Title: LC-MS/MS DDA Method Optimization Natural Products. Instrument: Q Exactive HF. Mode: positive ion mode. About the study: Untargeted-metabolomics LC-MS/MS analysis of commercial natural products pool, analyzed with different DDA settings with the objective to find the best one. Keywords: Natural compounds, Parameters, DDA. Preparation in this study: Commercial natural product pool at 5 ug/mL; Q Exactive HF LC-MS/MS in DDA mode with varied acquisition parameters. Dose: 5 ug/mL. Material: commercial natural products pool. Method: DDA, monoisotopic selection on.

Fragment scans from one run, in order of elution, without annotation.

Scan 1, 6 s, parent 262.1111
73.0475 = 47; 91.0578 = 48; 114.0926 = 4; 117.9263 = 3; 134.9212 = 4; 221.0853 = 10; 239.0952 = 100

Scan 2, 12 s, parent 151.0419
52.9997 = 19; 53.0262 = 18; 56.9842 = 17; 73.0476 = 38; 75.0269 = 32; 75.0442 = 39; 81.0707 = 27; 93.0544 = 51;
95.0860 = 48; 100.9362 = 54; 109.0652 = 21; 109.1013 = 40; 123.0810 = 23; 130.8916 = 19; 151.0418 = 100

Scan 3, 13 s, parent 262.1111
61.0049 = 3; 73.0475 = 38; 75.0269 = 3; 77.9995 = 3; 83.9829 = 3; 91.0579 = 48; 188.0928 = 3; 221.0848 = 11;
239.0950 = 100

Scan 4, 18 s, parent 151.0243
67.0549 = 25; 81.9455 = 37; 83.9668 = 19; 95.0861 = 42; 100.0243 = 22; 105.0703 = 27; 107.0858 = 19; 116.9667 = 31;
117.9664 = 34; 123.0811 = 35; 128.0197 = 41; 148.9783 = 27; 151.0243 = 100

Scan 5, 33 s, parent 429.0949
82.9553 = 3; 132.0036 = 9; 134.0189 = 4; 149.0299 = 11; 191.0403 = 9; 219.8936 = 5; 237.9901 = 3; 238.0193 = 3;
264.2617 = 3; 276.0933 = 11; 293.1197 = 100; 300.2528 = 3; 304.1364 = 3; 333.8514 = 3; 356.3539 = 3; 357.8135 = 3;
359.1954 = 3

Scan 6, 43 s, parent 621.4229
58.9641 = 3; 74.0970 = 100; 147.1855 = 9; 183.1625 = 54; 185.1594 = 12; 218.0842 = 6; 218.1085 = 6; 219.9984 = 2;
303.3329 = 4; 507.0116 = 3

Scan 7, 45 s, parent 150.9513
55.9352 = 2; 61.0114 = 93; 62.0191 = 5; 63.0071 = 9; 70.9584 = 5; 71.9299 = 3; 72.9378 = 23; 73.0474 = 64;
75.0264 = 3; 87.9071 = 2; 90.9485 = 9; 91.0579 = 100; 100.0099 = 6; 102.9302 = 6; 105.9173 = 7; 108.0166 = 3;
109.0151 = 23; 114.0737 = 3; 117.9172 = 5; 120.9408 = 26; 123.0805 = 3; 135.9274 = 13; 138.9514 = 21; 139.0171 = 3;
150.9513 = 25

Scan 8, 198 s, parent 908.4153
151.0510 = 3; 208.0581 = 8; 274.1417 = 15; 318.1311 = 100; 336.1432 = 6; 359.1575 = 7; 444.7278 = 3; 545.6817 = 3

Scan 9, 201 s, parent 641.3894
57.0707 = 3; 74.0971 = 100; 89.0602 = 6; 133.0859 = 5; 149.9071 = 3; 168.0312 = 3; 415.2544 = 15; 442.4706 = 3;
488.3434 = 14

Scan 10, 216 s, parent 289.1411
79.8984 = 5; 90.9770 = 11; 171.9882 = 6; 237.9077 = 9; 289.1408 = 100

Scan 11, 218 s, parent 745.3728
144.0809 = 30; 212.1282 = 16; 224.1281 = 2; 355.2015 = 100

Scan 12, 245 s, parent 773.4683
57.0708 = 6; 57.9316 = 5; 74.0970 = 100; 89.0605 = 5; 125.8414 = 5; 181.0983 = 6; 213.0385 = 5; 218.7764 = 5;
303.3342 = 11; 547.3371 = 6; 620.4230 = 10

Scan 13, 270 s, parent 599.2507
60.0339 = 4; 90.1197 = 4; 142.0635 = 4; 146.0229 = 5; 220.0926 = 5; 223.9687 = 6; 331.1441 = 10; 332.1505 = 9;
466.1758 = 18; 555.2242 = 16; 581.2380 = 6; 599.2504 = 100

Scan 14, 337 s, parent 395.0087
75.0246 = 4; 111.9520 = 4; 223.9461 = 4; 234.1728 = 4; 234.9706 = 5; 276.0561 = 4; 277.9519 = 6; 280.9900 = 14;
299.0002 = 100; 301.9864 = 10; 307.0082 = 5; 312.9791 = 49; 313.9881 = 7; 322.0182 = 8; 353.0149 = 10; 359.9934 = 4;
371.9919 = 12

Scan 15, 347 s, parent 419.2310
57.0707 = 19; 71.0862 = 22; 74.0971 = 100; 85.1019 = 11; 149.0235 = 26; 205.1049 = 2; 346.1422 = 5

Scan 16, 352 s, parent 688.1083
100.0762 = 100; 110.0480 = 3; 154.0620 = 8; 185.0597 = 26; 189.0124 = 4; 199.0389 = 7; 225.9918 = 5; 229.0498 = 11;
267.0643 = 4; 268.0038 = 6; 269.0118 = 6; 280.0043 = 3; 283.0581 = 15; 298.0845 = 7; 299.0910 = 5; 303.3339 = 3;
338.9241 = 4; 371.9512 = 4; 382.1015 = 4

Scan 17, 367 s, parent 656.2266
70.0658 = 6; 83.0498 = 4; 152.0710 = 3; 153.1388 = 2; 181.1337 = 10; 191.0729 = 4; 206.0603 = 12; 207.0684 = 44;
207.0919 = 7; 209.1287 = 7; 211.1443 = 6; 221.1074 = 10; 222.1152 = 15; 223.0869 = 3; 224.0948 = 6; 259.9893 = 11;
270.9817 = 4; 271.9888 = 4; 277.0160 = 13; 287.9822 = 20; 291.1703 = 21; 301.0141 = 13; 302.0370 = 4; 303.0316 = 100;
305.0107 = 45; 317.0107 = 2; 331.0258 = 4; 341.0474 = 4; 347.0574 = 3; 348.0530 = 77; 357.0421 = 13; 385.0371 = 35;
400.0836 = 2; 428.0793 = 11; 638.2162 = 2; 656.2269 = 4

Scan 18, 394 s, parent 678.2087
138.0526 = 5; 154.0841 = 4; 251.1364 = 6; 279.1302 = 3; 303.1696 = 3; 326.9908 = 8; 331.1634 = 5; 348.1889 = 8;
360.1524 = 7; 369.0401 = 3; 369.9808 = 3; 370.0349 = 100; 370.0898 = 2; 374.1680 = 7; 375.1767 = 3; 376.1834 = 11;
397.0327 = 4; 406.0326 = 2; 425.0289 = 4; 492.1082 = 2; 538.1138 = 8; 581.1562 = 3; 635.1683 = 27; 678.2077 = 14

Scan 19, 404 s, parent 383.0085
296.7564 = 4; 313.9873 = 17; 323.9698 = 5; 341.9813 = 30; 355.9623 = 37; 359.9932 = 100; 365.0023 = 4

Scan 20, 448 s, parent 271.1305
166.0861 = 3; 219.8788 = 7; 219.9014 = 7; 271.1287 = 100

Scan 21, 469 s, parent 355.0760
69.0341 = 100; 83.0089 = 4; 118.1290 = 6; 165.0549 = 93; 217.0078 = 74; 218.7583 = 19; 272.0256 = 5; 287.0498 = 46;
303.3383 = 6; 313.0650 = 5; 323.0486 = 7; 340.0443 = 8; 355.0735 = 16

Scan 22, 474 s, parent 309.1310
59.0500 = 8; 90.9770 = 11; 221.0054 = 12; 221.0280 = 5; 309.1308 = 100

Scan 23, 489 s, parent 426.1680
57.0706 = 9; 74.0971 = 100; 215.0115 = 4; 255.0419 = 45; 320.0439 = 3; 335.0679 = 7; 353.0781 = 13

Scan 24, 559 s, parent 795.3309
121.0653 = 3; 160.0351 = 5; 205.0947 = 3; 248.1375 = 4; 294.1418 = 8; 303.3170 = 3; 317.1577 = 4; 363.1641 = 4;
377.1476 = 3; 391.1949 = 14; 413.1759 = 6; 460.2141 = 5; 474.2008 = 11; 482.1985 = 4; 487.2329 = 2; 513.2480 = 3;
541.2417 = 6; 558.2687 = 3; 584.2833 = 17; 630.2898 = 15; 699.3475 = 3; 727.3430 = 100; 749.3253 = 6

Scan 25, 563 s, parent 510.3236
57.0706 = 9; 74.0971 = 100; 95.0498 = 3; 105.0339 = 47; 105.0705 = 3; 106.0372 = 13; 119.0861 = 4; 121.0652 = 2;
133.0654 = 2; 169.1014 = 2; 207.1140 = 2; 209.1330 = 2; 222.1376 = 2; 223.1106 = 2; 238.1331 = 2

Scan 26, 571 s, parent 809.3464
58.8878 = 5; 104.1105 = 6; 124.0601 = 5; 294.1446 = 6; 303.3303 = 17; 405.2112 = 11; 474.2039 = 9; 513.2498 = 5;
584.2825 = 7; 630.2847 = 14; 741.3568 = 100

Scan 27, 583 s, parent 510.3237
57.0707 = 13; 74.0971 = 100; 75.9351 = 5; 87.0452 = 6; 254.1483 = 6; 303.3254 = 8; 309.2021 = 6; 325.7059 = 6

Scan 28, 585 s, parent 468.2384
57.0706 = 14; 74.0970 = 100; 164.8931 = 4; 218.0392 = 21; 303.3201 = 5; 321.6839 = 4; 395.1510 = 6

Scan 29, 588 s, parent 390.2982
69.0942 = 5; 74.0971 = 16; 81.0337 = 6; 85.0655 = 6; 220.1562 = 12; 232.9767 = 17; 282.8206 = 6; 318.3572 = 6;
390.2993 = 100

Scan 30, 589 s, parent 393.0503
69.0341 = 20; 75.0447 = 6; 83.0498 = 4; 101.0603 = 4; 115.0755 = 4; 125.0599 = 20; 191.0705 = 10; 198.0080 = 7;
214.9663 = 3; 232.9768 = 100; 333.1122 = 5; 335.0917 = 7; 347.0906 = 3; 347.1295 = 2; 349.1082 = 2; 361.1069 = 2;
362.1135 = 3; 365.1386 = 58

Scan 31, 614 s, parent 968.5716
69.9774 = 5; 95.0974 = 5; 152.0682 = 13; 180.0632 = 35; 195.0625 = 43; 285.1820 = 6; 345.2038 = 62; 383.9157 = 6;
457.2554 = 15; 459.2711 = 13; 474.2820 = 15; 486.1571 = 6; 489.2835 = 76; 502.2768 = 58; 535.2798 = 11; 811.4951 = 30;
820.7402 = 5; 936.5347 = 20; 940.5670 = 17; 968.5722 = 100

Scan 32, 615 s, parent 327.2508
67.0549 = 3; 71.0863 = 3; 77.0059 = 17; 89.0603 = 3; 90.9772 = 6; 95.0164 = 41; 109.1019 = 4; 220.0435 = 3;
220.0654 = 10; 253.3164 = 3; 327.2505 = 100

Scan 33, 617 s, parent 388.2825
74.0969 = 10; 103.8560 = 5; 184.8894 = 30; 252.8752 = 7; 303.3134 = 9; 388.2874 = 100

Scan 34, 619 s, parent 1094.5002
131.0085 = 3; 138.1668 = 4; 140.8568 = 3; 172.0345 = 5; 174.0507 = 26; 185.0552 = 5; 202.0452 = 12; 213.0371 = 32;
214.0455 = 33; 236.0288 = 3; 306.9503 = 3; 311.1982 = 3; 346.2883 = 3; 397.1773 = 5; 397.2354 = 100; 405.2027 = 3;
419.2179 = 25; 427.2452 = 6; 429.2614 = 56; 436.1802 = 5; 437.2276 = 6; 451.2447 = 22; 468.2017 = 3; 574.3071 = 9;
596.3167 = 13; 598.2567 = 3; 618.3019 = 13; 636.3113 = 35; 1089.0420 = 3

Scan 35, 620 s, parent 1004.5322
104.0574 = 4; 174.0503 = 12; 202.0456 = 5; 205.1202 = 2; 209.0418 = 14; 213.0376 = 11; 214.0454 = 15; 245.1142 = 3;
285.1820 = 4; 303.3166 = 4; 320.1114 = 6; 345.2038 = 11; 381.2423 = 6; 397.2351 = 26; 399.2515 = 3; 409.2356 = 25;
419.2171 = 5; 427.2461 = 9; 429.2615 = 21; 441.2639 = 7; 451.2433 = 6; 453.2237 = 10; 459.2716 = 3; 471.2335 = 3;
564.2918 = 2; 574.3087 = 6; 582.2991 = 3; 596.3189 = 4; 607.3997 = 9; 614.3304 = 4; 618.3015 = 5; 636.3138 = 20;
731.4520 = 2; 775.4272 = 2; 904.5103 = 4; 936.5447 = 100

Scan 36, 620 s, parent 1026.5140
131.0082 = 3; 172.0346 = 4; 174.0504 = 15; 185.0551 = 2; 202.0450 = 13; 213.0369 = 12; 214.0451 = 13; 240.0224 = 3;
245.1145 = 2; 270.0326 = 2; 303.3374 = 6; 328.0749 = 2; 339.1927 = 3; 340.0768 = 3; 358.9623 = 2; 361.1684 = 2;
387.1921 = 4; 397.2353 = 100; 419.2164 = 22; 427.2456 = 2; 429.2616 = 35; 436.1817 = 3; 437.2248 = 4; 451.2410 = 13;
570.2755 = 4; 596.3173 = 7; 618.2995 = 5; 626.2651 = 3; 636.3104 = 22; 768.3606 = 2; 958.5225 = 3

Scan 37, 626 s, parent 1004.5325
104.0578 = 5; 174.0504 = 19; 202.0441 = 8; 209.0421 = 12; 213.0372 = 15; 214.0451 = 19; 245.1130 = 5; 285.1833 = 4;
303.3253 = 4; 320.1100 = 7; 345.2038 = 10; 381.2391 = 9; 397.2361 = 32; 409.2352 = 18; 419.2166 = 11; 427.2434 = 8;
429.2614 = 33; 437.2248 = 4; 441.2579 = 5; 451.2404 = 6; 453.2236 = 10; 574.3097 = 6; 607.3947 = 7; 614.3268 = 4;
618.2977 = 9; 636.3146 = 32; 731.4505 = 3; 763.4827 = 3; 909.6351 = 3; 936.5449 = 100

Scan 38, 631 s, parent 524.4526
57.0705 = 9; 64.9782 = 3; 74.0971 = 100; 84.8671 = 3; 94.0221 = 3; 184.8892 = 12; 252.8757 = 9; 280.0492 = 3;
303.3312 = 5; 320.8660 = 5

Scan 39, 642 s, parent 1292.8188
136.0879 = 5; 377.2548 = 3; 490.3418 = 2; 561.3745 = 3; 575.3900 = 4; 646.4278 = 4; 705.4660 = 2; 787.5416 = 3;
832.5580 = 3; 1084.7467 = 11; 1112.7437 = 25; 1134.7242 = 38; 1196.8307 = 5; 1206.8228 = 7; 1224.8315 = 100

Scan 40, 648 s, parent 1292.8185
136.0874 = 5; 216.9918 = 3; 377.2516 = 3; 561.3728 = 3; 575.3889 = 4; 646.4244 = 3; 787.5415 = 2; 832.5583 = 4;
939.5958 = 2; 1084.7473 = 12; 1112.7410 = 26; 1134.7249 = 39; 1196.8334 = 7; 1206.8203 = 7; 1224.8313 = 100
